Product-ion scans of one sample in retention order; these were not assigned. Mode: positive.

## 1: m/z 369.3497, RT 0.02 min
MZ,rel. int.
95.085,4.6
97.101,1.8
109.101,6.8
111.117,2.1
119.086,1.4
121.101,3.3
123.117,3.3
125.132,1.3
133.101,2.7
135.117,10.2
137.132,1.6
147.117,14.3
149.133,4.8
151.148,1.9
161.133,13.8
163.147,2.6
175.148,5.8
177.163,1.8
189.164,4.2
201.163,2.0
203.180,4.3
205.195,1.3
215.180,5.0
217.195,3.0
219.212,2.4
229.195,2.3
233.226,5.3
243.211,6.7
245.226,1.6
247.243,3.5
257.226,3.7
259.242,3.9
261.258,1.4
273.258,3.4
287.273,4.0
369.351,100.0

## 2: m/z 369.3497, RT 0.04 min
MZ,rel. int.
93.101,15.1
95.067,11.4
109.077,13.6
121.078,18.4
135.139,43.9
147.077,64.0
149.095,46.6
163.163,13.0
175.208,21.5
179.099,12.0
187.067,14.1
189.136,48.4
191.153,21.4
193.216,24.1
201.026,17.9
203.151,52.7
205.148,33.2
215.117,51.2
217.158,37.7
229.237,43.0
233.227,66.4
242.163,11.9
243.264,92.8
245.257,24.6
247.213,26.5
257.314,50.5
259.262,100.0
285.212,25.3
287.357,88.9
289.184,11.5
299.250,27.3
313.356,48.6
321.917,13.3
327.263,14.6
341.396,14.1
350.660,13.9

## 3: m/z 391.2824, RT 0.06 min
MZ,rel. int.
113.036,16.9
148.941,100.0
166.972,21.1
221.018,3.1
237.239,2.8
261.192,6.8
264.014,2.0
272.978,2.4
276.800,4.2
279.100,90.5
282.913,4.2
290.228,7.4
315.260,2.5
327.280,2.1
337.337,3.9
346.759,7.3
359.116,2.2
373.221,5.0

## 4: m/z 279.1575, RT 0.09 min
MZ,rel. int.
85.045,3.3
121.100,4.6
137.049,5.6
148.991,32.3
155.081,3.1
167.052,12.7
177.122,4.9
183.123,2.6
195.118,6.4
204.945,100.0
205.816,4.3
217.075,3.6
234.899,2.3
237.979,7.2
243.303,6.7
248.198,2.3
251.197,4.7
261.142,28.7
275.190,8.9

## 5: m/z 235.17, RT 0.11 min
MZ,rel. int.
113.081,6.1
121.148,14.0
131.039,23.2
134.101,6.8
137.082,13.4
146.022,4.8
153.125,8.5
159.140,9.3
165.133,12.1
171.091,30.2
175.102,6.5
176.125,6.8
179.160,16.2
187.224,7.9
190.999,23.5
192.023,6.7
217.221,100.0
218.268,5.2

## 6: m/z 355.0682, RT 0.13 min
MZ,rel. int.
172.823,6.7
195.845,5.3
238.889,7.1
241.188,5.3
245.896,5.9
253.880,5.9
266.999,28.2
285.009,92.4
299.958,6.7
338.143,6.2
355.070,100.0

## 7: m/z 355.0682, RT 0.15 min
MZ,rel. int.
109.140,25.2
125.929,10.4
186.812,6.9
194.811,6.6
201.231,15.7
239.121,38.3
243.237,7.6
254.193,13.6
256.228,13.5
263.313,8.3
267.070,100.0
268.899,69.3
279.797,19.7
281.257,16.7
285.023,62.4
294.905,31.2
299.282,11.5
311.320,14.4
314.796,14.2
324.811,27.6
337.095,62.1
347.146,5.5

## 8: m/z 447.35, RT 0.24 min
MZ,rel. int.
83.091,5.8
85.066,20.7
99.093,14.3
141.048,78.1
148.987,8.4
166.946,3.5
181.181,5.4
243.167,2.9
247.949,2.9
289.199,100.0
293.274,5.2
307.227,27.2
343.347,3.6
344.988,6.4
345.846,7.2
362.968,6.1
364.932,8.6
374.279,4.3
383.864,3.9
386.174,9.8
387.169,20.2
388.993,3.5
401.195,3.8
402.948,9.7
403.980,2.1
407.906,3.3
417.719,11.0
423.984,4.3
424.856,6.5
429.342,20.7
431.135,65.4

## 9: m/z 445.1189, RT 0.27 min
MZ,rel. int.
165.076,3.9
175.015,2.6
193.042,2.9
225.008,4.3
289.318,2.9
305.256,4.5
307.303,15.9
319.066,2.6
356.071,2.4
367.403,3.4
373.887,3.5
381.334,3.5
389.255,3.9
391.397,2.3
400.041,3.8
413.302,9.1
417.664,3.8
421.816,3.2
427.340,9.1
428.265,8.3
429.161,100.0
436.288,4.3
436.964,17.4
439.990,5.4

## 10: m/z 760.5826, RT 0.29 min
MZ,rel. int.
184.002,100.0
185.090,8.8
221.052,4.6
282.225,4.0
300.058,3.1
300.783,3.4
342.201,6.8
343.035,2.5
355.218,8.6
359.035,2.9
419.214,2.4
429.122,7.4
430.034,2.7
431.142,5.5
480.204,2.5
503.876,12.2
505.316,9.3
574.934,2.6
575.743,4.2
599.470,9.0
600.492,5.4
606.710,15.4
620.684,8.5
624.713,4.1
646.693,3.4
670.004,3.8
700.633,7.1
701.237,4.2
717.601,4.5
729.155,4.2
730.414,7.8
742.462,8.6
744.338,2.6
745.909,4.0
752.506,5.1

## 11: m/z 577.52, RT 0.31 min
MZ,rel. int.
126.976,11.6
135.085,9.2
137.027,21.7
149.112,12.2
150.996,15.4
153.111,6.6
165.195,19.1
183.934,18.6
189.151,14.1
215.205,11.8
221.135,11.6
237.105,14.1
239.230,84.9
240.135,24.9
247.282,53.1
265.228,100.0
266.199,36.2
297.249,16.8
303.318,6.5
321.130,58.1
323.715,8.2
339.278,6.5
403.121,8.8
445.463,16.1
461.297,9.3
480.784,7.6
487.781,13.1
506.167,15.8
517.047,7.9
517.798,22.9
547.123,6.6
551.200,7.7
558.843,49.5
559.951,28.4
565.794,21.6
568.901,25.4

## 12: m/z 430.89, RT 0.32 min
MZ,rel. int.
98.968,2.1
208.975,15.5
210.917,20.9
311.337,4.7
319.055,49.0
321.079,100.0
327.093,7.5
333.237,5.5
342.133,36.4
343.021,32.3
345.049,7.4
360.132,10.1
361.076,3.8
370.997,6.4
372.112,2.8
386.857,4.2
389.906,9.0
395.072,21.5
395.697,2.2
413.232,28.7
414.198,3.8

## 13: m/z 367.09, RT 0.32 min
MZ,rel. int.
82.989,11.8
130.963,12.7
159.044,9.7
175.142,7.3
204.899,24.9
237.002,19.5
247.271,14.9
249.030,5.6
255.254,12.4
263.039,8.5
269.254,16.6
274.245,5.3
275.244,5.7
280.012,7.7
282.344,15.9
308.001,10.3
309.095,100.0
325.132,9.4
325.778,16.4
332.403,39.0
339.370,13.5
340.155,33.4
348.666,43.0
349.331,32.7
350.293,17.7
367.086,25.3

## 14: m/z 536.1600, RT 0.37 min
MZ,rel. int.
112.893,4.8
197.129,5.1
281.081,28.6
297.179,2.9
299.080,6.3
458.036,2.4
461.527,2.1
473.487,9.6
476.916,3.0
493.165,3.7
493.855,3.3
503.127,45.7
508.404,4.0
509.683,5.0
517.377,4.4
518.457,15.0
519.231,100.0
520.204,2.5

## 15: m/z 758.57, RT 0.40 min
MZ,rel. int.
184.055,100.0
193.167,6.3
248.135,6.1
281.104,31.9
282.080,5.5
299.049,10.5
337.377,8.7
338.127,5.4
342.087,6.4
428.773,17.9
430.185,2.2
446.431,5.5
478.751,4.9
498.596,8.4
502.434,10.5
503.289,29.7
504.236,13.9
557.424,3.1
573.383,2.4
601.717,3.9
627.264,3.1
658.458,2.1
667.094,13.5
695.526,5.4
712.341,4.1
713.273,4.3
715.405,2.1
722.625,8.2
731.646,3.5
740.655,14.6

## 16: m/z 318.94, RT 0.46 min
MZ,rel. int.
158.132,15.4
160.854,13.5
168.064,4.3
182.963,10.5
191.020,6.3
204.136,8.5
208.877,9.6
211.104,4.2
218.944,6.7
239.218,8.1
240.966,10.5
254.996,26.9
256.171,15.7
258.861,4.8
260.299,6.7
273.151,6.8
275.069,10.1
284.035,14.8
292.913,16.6
300.323,14.1
300.991,100.0
301.985,27.3

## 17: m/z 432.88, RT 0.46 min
MZ,rel. int.
125.093,4.5
127.090,7.3
139.946,14.3
208.841,7.4
210.897,10.8
269.178,9.2
271.219,12.7
275.245,20.8
279.266,14.3
289.233,13.7
293.138,7.4
298.323,4.6
307.176,5.5
312.105,5.2
320.982,88.5
323.065,23.1
327.657,8.6
335.235,5.6
344.323,9.4
345.186,4.5
347.201,5.6
352.992,4.8
357.278,9.2
359.333,6.5
361.342,7.5
369.278,24.9
373.112,9.2
374.935,4.6
382.655,8.0
385.912,6.6
387.155,8.7
388.296,20.9
410.116,13.9
414.334,18.5
415.314,100.0
416.248,6.8

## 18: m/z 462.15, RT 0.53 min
MZ,rel. int.
98.950,4.1
109.018,3.7
111.002,4.5
113.094,5.5
125.092,2.6
205.259,2.5
242.172,3.0
270.924,6.0
284.343,8.3
289.263,3.3
308.125,3.0
342.668,3.5
348.346,2.2
374.259,4.6
377.258,6.3
381.738,4.4
385.375,8.8
392.430,4.3
399.383,8.5
402.019,15.6
402.956,12.7
409.405,8.0
413.263,2.3
413.936,7.2
417.763,5.5
419.155,9.6
420.925,6.0
427.497,4.4
429.269,8.4
430.128,4.8
431.872,4.4
441.380,2.3
443.893,19.6
445.169,100.0

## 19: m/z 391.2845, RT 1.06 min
MZ,rel. int.
71.098,12.3
112.975,17.8
148.926,100.0
166.955,21.1
220.976,2.0
261.211,9.9
271.145,3.3
279.196,82.4
330.857,7.0
366.179,3.3
373.272,5.5
374.052,4.3

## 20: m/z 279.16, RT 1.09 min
MZ,rel. int.
57.027,6.0
71.009,2.4
80.877,3.5
146.996,2.6
149.048,32.9
153.091,6.3
166.925,15.7
173.095,2.7
179.203,4.1
200.256,2.8
203.142,3.2
205.072,100.0
218.967,5.1
221.188,14.8
234.936,2.1
236.053,2.1
238.081,6.3
243.204,8.9
256.062,2.3
261.228,48.7

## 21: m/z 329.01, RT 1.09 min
MZ,rel. int.
81.076,8.0
101.123,7.9
133.065,7.0
137.140,8.5
170.906,3.8
179.213,7.0
195.083,6.4
202.101,6.3
209.105,16.3
230.931,5.6
247.201,10.1
251.012,24.1
253.048,100.0
254.280,15.1
269.210,14.0
282.955,3.4
285.938,14.2
287.944,6.3
293.099,9.4
299.191,5.5
311.286,65.2
312.362,15.0
319.954,7.2

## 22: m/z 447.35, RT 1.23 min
MZ,rel. int.
83.098,4.7
99.076,8.9
141.087,100.0
148.931,7.5
210.185,3.9
257.185,8.1
286.805,2.1
289.006,81.9
306.134,3.6
307.244,30.9
321.117,4.5
331.270,8.9
349.232,10.1
373.012,4.9
386.053,5.7
387.077,4.8
388.035,7.2
394.373,8.7
404.177,2.9
404.930,8.3
412.346,4.6
421.064,7.0
425.499,19.4
429.204,38.5
430.249,8.6
431.129,73.0
439.526,9.3

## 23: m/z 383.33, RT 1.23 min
MZ,rel. int.
107.011,4.4
108.995,10.0
128.855,3.6
137.084,6.0
151.103,7.5
161.056,24.8
175.118,11.1
193.121,4.3
205.190,8.6
219.278,4.3
225.887,4.2
227.024,9.3
228.076,12.3
239.175,4.2
247.199,5.2
251.171,11.4
265.074,7.6
281.297,3.4
295.189,7.0
306.888,8.9
321.941,15.7
322.983,43.8
337.361,3.8
338.948,3.7
340.055,13.2
340.998,26.0
357.092,3.7
358.031,3.5
363.133,9.2
365.121,100.0

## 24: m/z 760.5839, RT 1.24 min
MZ,rel. int.
184.006,100.0
185.001,8.2
283.024,2.2
355.441,4.9
429.340,6.2
504.023,2.8
505.144,10.0
575.563,8.5
576.368,5.4
606.642,4.0
649.202,5.2
699.244,3.6
701.139,2.9
738.211,4.3
739.178,11.4
741.548,2.9
742.296,3.2

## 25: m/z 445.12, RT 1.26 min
MZ,rel. int.
177.061,2.3
223.069,3.2
242.076,4.9
245.078,2.3
249.754,3.3
287.197,2.0
307.326,7.3
319.193,3.0
341.099,22.6
369.299,7.4
384.958,17.9
386.024,5.9
400.937,8.9
415.343,13.9
426.968,23.5
428.229,12.9
429.148,100.0
437.116,14.3

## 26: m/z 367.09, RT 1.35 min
MZ,rel. int.
189.131,6.2
224.145,4.1
237.156,3.1
247.295,3.9
260.967,3.9
265.320,2.1
269.171,13.6
275.202,3.1
287.834,2.5
295.027,7.1
303.251,8.0
307.316,3.0
309.031,100.0
321.820,7.3
322.907,2.5
327.043,2.8
337.210,2.2
340.160,39.3
347.082,3.8
349.323,38.9

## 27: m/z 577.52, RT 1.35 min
MZ,rel. int.
123.044,9.9
131.014,7.0
135.086,11.3
137.042,5.1
144.008,9.9
149.031,3.7
187.023,2.7
191.194,3.1
205.254,5.2
219.258,2.5
221.272,5.3
239.300,29.8
247.304,8.7
265.281,100.0
265.886,4.7
279.125,2.7
283.203,2.1
295.686,7.0
297.241,5.3
355.272,5.6
363.417,2.1
485.733,4.5
514.397,2.7
516.880,11.1
517.917,7.9
522.771,6.8
530.000,7.1
533.128,6.0
541.286,2.5
545.845,8.6
557.930,3.9
559.181,11.7
560.241,14.4
560.875,6.0
569.527,26.2

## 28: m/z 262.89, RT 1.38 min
MZ,rel. int.
109.123,7.5
119.124,4.6
132.097,7.6
151.050,9.0
203.032,10.7
204.002,6.3
205.182,10.1
217.189,15.5
220.158,4.4
220.897,4.6
222.018,11.9
226.863,8.0
244.171,13.0
245.167,100.0

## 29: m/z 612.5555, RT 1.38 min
MZ,rel. int.
185.062,10.3
262.293,15.9
274.313,4.3
282.931,7.4
313.346,60.5
323.327,20.1
325.047,24.1
355.287,36.4
356.194,8.7
357.119,69.6
373.170,9.0
401.032,3.3
417.155,9.5
417.903,14.5
429.191,8.3
486.882,10.9
497.346,12.3
527.335,17.4
537.027,4.8
553.193,7.2
563.693,7.1
568.858,3.3
577.670,100.0
579.388,10.6
594.744,47.3
595.679,93.8
600.060,12.2
603.570,20.9

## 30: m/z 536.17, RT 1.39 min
MZ,rel. int.
281.000,31.2
299.139,9.5
449.450,3.8
475.897,2.4
476.874,7.6
494.955,5.1
503.208,52.1
506.786,4.0
519.118,100.0
520.116,7.6

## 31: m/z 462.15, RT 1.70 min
MZ,rel. int.
135.135,4.5
151.190,8.6
215.222,4.1
331.707,2.6
363.119,19.0
396.160,10.8
399.062,3.7
402.159,26.3
404.218,4.6
419.316,6.7
420.037,2.1
426.243,12.4
427.406,3.3
436.120,5.0
437.015,11.5
438.991,2.7
442.186,6.2
444.190,22.1
445.276,100.0
446.471,3.6
453.497,14.3

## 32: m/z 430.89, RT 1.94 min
MZ,rel. int.
127.132,15.1
165.082,21.2
201.113,4.2
211.163,25.5
232.121,9.7
253.116,7.6
258.311,13.7
273.208,5.5
283.196,18.4
284.896,12.8
293.138,20.9
301.343,18.2
307.342,17.2
308.326,28.8
319.000,99.5
321.051,100.0
324.834,5.8
340.834,6.8
342.004,33.6
343.334,24.5
346.174,17.5
346.982,50.8
361.127,32.2
371.027,78.8
372.255,14.6
386.001,6.1
395.327,16.1
396.383,9.1
402.458,18.7
406.892,11.5
410.927,19.2
412.501,34.5
413.284,74.3
422.166,35.2

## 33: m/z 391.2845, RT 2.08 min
MZ,rel. int.
71.102,10.1
113.139,31.3
148.930,90.2
166.978,28.7
261.050,13.9
279.206,100.0
293.097,4.0
313.325,2.8
331.104,3.6
345.387,2.9
350.095,3.5
368.871,3.6
372.965,6.0

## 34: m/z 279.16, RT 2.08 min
MZ,rel. int.
127.001,36.1
143.924,35.8
149.023,100.0
191.773,41.3
213.825,35.7
267.000,43.9

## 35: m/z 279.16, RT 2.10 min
MZ,rel. int.
124.986,2.5
137.076,9.3
149.094,33.6
155.118,3.2
163.093,6.3
165.140,4.7
178.067,6.3
181.157,4.1
199.111,6.6
205.138,100.0
205.884,4.4
207.070,5.3
217.108,5.3
218.999,5.1
223.097,3.1
233.255,5.5
234.952,10.5
235.836,2.4
237.188,4.4
238.088,9.6
244.212,4.3
251.262,4.8
261.209,18.8
262.020,5.3

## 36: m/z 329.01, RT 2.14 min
MZ,rel. int.
151.100,15.8
175.012,14.4
182.858,6.8
216.996,6.1
245.165,12.0
251.028,37.3
252.173,8.3
252.964,100.0
255.021,9.7
260.919,6.4
269.321,6.2
270.262,14.7
271.230,6.3
285.062,9.4
286.029,10.4
287.052,21.0
302.931,12.7
306.072,4.6
311.282,38.4
312.155,20.4

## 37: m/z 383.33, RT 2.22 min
MZ,rel. int.
125.122,10.2
137.085,23.4
144.986,7.8
150.098,7.5
181.075,6.3
197.117,7.1
223.275,9.9
231.262,12.8
247.243,56.1
276.011,5.5
281.344,5.5
285.147,14.5
287.344,5.5
303.371,15.5
307.256,4.7
313.354,8.5
320.377,8.7
322.024,6.1
323.273,50.4
325.237,4.2
325.962,9.9
336.107,7.4
341.176,9.2
357.096,21.2
365.228,100.0
366.251,13.2
367.087,9.1

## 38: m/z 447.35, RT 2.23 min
MZ,rel. int.
99.083,17.7
141.134,81.8
149.150,11.6
165.172,4.0
169.055,2.0
219.098,2.8
289.039,100.0
307.337,34.6
316.026,4.2
345.862,2.5
362.857,7.3
371.269,3.6
385.791,2.6
386.904,11.5
387.665,7.8
399.250,5.1
402.141,5.7
402.854,4.7
404.035,12.2
409.180,4.5
423.916,4.4
425.022,4.5
427.986,4.9
429.120,33.3
430.210,3.9
431.125,63.2
439.062,15.1

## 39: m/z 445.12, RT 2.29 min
MZ,rel. int.
139.120,4.3
165.068,3.2
217.140,3.0
225.133,3.2
291.315,4.4
328.922,2.6
334.153,2.8
341.250,3.3
347.083,2.6
359.166,6.4
368.842,3.1
382.998,4.1
384.941,8.2
399.340,2.3
400.968,10.1
402.385,3.4
403.039,3.7
426.845,5.7
427.470,11.4
429.173,100.0
436.820,8.1

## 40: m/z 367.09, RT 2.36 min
MZ,rel. int.
123.021,4.8
140.013,2.7
165.092,4.3
171.182,4.5
184.988,7.4
195.142,6.1
227.215,4.7
241.224,3.8
251.208,5.7
265.176,4.6
279.224,4.3
286.713,6.0
289.061,7.2
291.364,4.2
293.200,2.8
297.153,4.6
309.086,100.0
310.067,2.1
311.350,4.1
322.301,5.8
324.050,3.3
326.120,11.7
330.945,4.7
332.190,2.9
335.173,7.6
340.171,35.0
349.262,29.6
350.197,3.2

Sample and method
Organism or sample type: Papio anubis
Mass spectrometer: LTQ Orbitrap Velos (Thermo Scientific)
Study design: Study of how moderate maternal nutrient restriction causing intrauterine growth restriction affects fetal baboon cardiac tissue. Lipidomics of fetal heart tissue was done, with fetuses from control-fed or 70% diet-restricted mothers.
Sample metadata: material: fetal cardiac tissue
Study: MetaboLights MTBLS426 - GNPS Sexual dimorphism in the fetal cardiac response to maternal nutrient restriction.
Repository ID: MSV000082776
